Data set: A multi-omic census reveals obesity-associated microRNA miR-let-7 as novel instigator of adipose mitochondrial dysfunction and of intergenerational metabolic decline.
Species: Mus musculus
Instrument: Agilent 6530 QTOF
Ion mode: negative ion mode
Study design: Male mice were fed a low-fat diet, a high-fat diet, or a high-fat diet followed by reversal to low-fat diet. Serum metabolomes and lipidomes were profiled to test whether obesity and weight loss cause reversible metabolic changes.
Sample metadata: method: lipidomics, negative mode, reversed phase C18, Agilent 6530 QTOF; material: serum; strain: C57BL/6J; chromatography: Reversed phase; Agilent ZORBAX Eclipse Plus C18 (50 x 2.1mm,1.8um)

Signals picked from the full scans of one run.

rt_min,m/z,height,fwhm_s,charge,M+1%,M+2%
4.10,297.277,6.3e3,6,1,25,-
4.10,915.520,5.7e3,6,1,55,19
4.11,159.974,3.5e3,81,-,-,-
4.15,1021.525,4.3e3,6,1,55,-
4.16,857.517,2.2e5,5,1,49,-
4.16,881.517,1.7e4,6,1,52,-
4.16,939.520,1.4e4,5,1,52,-
4.19,602.480,4.0e4,6,1,40,14
4.19,421.154,3.3e3,58,-,-,-
4.22,759.563,2.3e4,6,1,46,15
4.23,841.565,3.1e3,6,1,54,-
4.24,859.529,3.6e4,14,1,47,15
4.24,923.586,3.3e3,6,1,56,51
4.24,887.616,9.3e3,6,1,57,-
4.24,461.360,3.3e3,6,-,-,-
4.28,965.536,5.4e3,7,-,-,-
4.29,883.533,7.6e4,5,1,53,-
4.29,745.500,1.1e4,5,1,47,-
4.32,747.562,9.5e3,6,1,47,12
4.32,465.305,7.3e3,12,1,31,-
4.34,777.572,3.2e3,5,1,48,-
4.35,847.534,4.0e3,6,1,55,-
4.37,143.989,6.0e3,63,-,-,-
4.39,616.495,4.1e3,7,-,-,-
4.41,835.532,1.7e4,6,1,51,16
4.43,871.532,1.5e4,5,1,55,16
4.43,700.534,3.8e3,6,1,57,21
4.46,311.293,1.8e4,6,1,25,5
4.47,846.554,4.1e3,6,1,59,24
4.47,239.094,3.2e3,44,-,-,-
4.47,393.295,3.1e3,5,1,27,-
4.48,814.562,4.6e3,6,-,-,-
4.48,732.561,4.4e4,6,1,48,13
4.48,768.537,7.0e3,6,1,49,40
4.55,446.373,1.5e4,6,1,34,7
4.55,387.024,1.1e4,83,1,15,-
4.55,788.542,9.4e3,6,1,46,20
4.55,445.365,6.7e3,6,-,-,-
4.57,419.311,3.6e3,5,1,22,-
4.58,337.308,1.6e4,6,1,29,-
4.59,519.366,7.5e3,6,1,33,15
4.59,925.587,4.7e3,5,1,53,19
4.60,761.579,9.0e4,5,1,43,12
4.60,843.582,1.0e4,5,1,55,18
4.61,747.518,8.8e3,6,1,47,18
4.62,838.555,4.0e3,8,-,-,-
4.63,943.550,6.3e3,6,1,63,25
4.63,791.509,4.6e3,6,1,58,-
4.63,89.023,3.6e3,11,-,-,-
4.63,861.548,1.6e5,5,1,51,15
4.63,709.500,1.2e4,5,1,48,-
4.64,627.497,1.5e5,5,1,43,-
4.64,537.377,1.7e4,6,1,38,10
4.68,909.548,3.1e4,6,1,55,-
4.68,717.567,3.3e3,10,-,-,-
4.69,885.550,1.3e6,5,1,52,17
4.69,885.778,1.1e5,4,1,47,-
4.69,967.551,3.3e4,7,1,57,18
4.70,1049.555,7.0e3,7,1,59,24
4.70,1131.558,3.6e3,8,1,67,28
4.71,629.510,3.8e4,7,1,40,11
4.72,1065.522,3.3e3,8,-,-,-
4.73,750.527,4.4e3,7,1,44,70
4.73,711.513,4.1e3,8,1,44,-
4.73,828.544,5.0e3,6,1,55,-
4.74,814.558,3.2e4,17,1,51,-
4.74,915.598,6.5e3,6,1,67,24
4.74,653.512,5.6e3,5,1,42,-
4.76,714.550,3.6e4,7,1,45,-
4.78,896.562,5.4e3,16,1,55,-
4.79,479.371,4.5e4,5,1,32,7
4.79,561.375,8.6e3,5,1,38,11
4.80,899.564,8.4e3,7,1,56,23
4.81,158.973,2.4e4,10,1,19,5
4.81,911.564,1.3e4,5,1,56,21
4.81,89.023,7.7e3,10,-,-,-
4.82,305.213,9.1e3,7,1,20,-
4.82,446.201,5.8e3,25,-,-,-
4.82,319.228,4.8e3,7,1,20,-
4.82,401.134,4.2e3,8,-,-,-
4.82,194.986,2.8e4,12,-,-,-
4.82,489.373,2.1e4,6,1,34,8
4.82,387.023,1.8e4,19,1,13,-
4.82,126.999,1.6e4,9,1,6,-
4.82,143.989,1.5e4,6,-,-,-
4.82,293.174,1.5e4,10,1,19,-
4.82,463.009,1.1e4,9,1,15,-
4.82,291.197,9.5e3,7,-,-,-
4.82,277.182,8.7e3,8,1,18,-
4.82,341.108,8.6e3,7,-,-,-
4.82,309.172,7.5e3,7,1,21,65
4.82,469.027,6.7e3,9,1,15,-
4.82,61.987,6.6e3,6,-,-,-
4.82,116.970,5.2e3,6,-,-,-
4.82,181.069,5.0e3,17,-,-,-
4.82,340.123,4.7e3,9,-,-,-
4.82,376.099,4.5e3,7,-,-,-
4.82,337.225,3.8e3,5,-,-,-
4.82,276.990,3.7e3,9,-,-,-
4.82,373.008,3.5e3,10,-,-,-
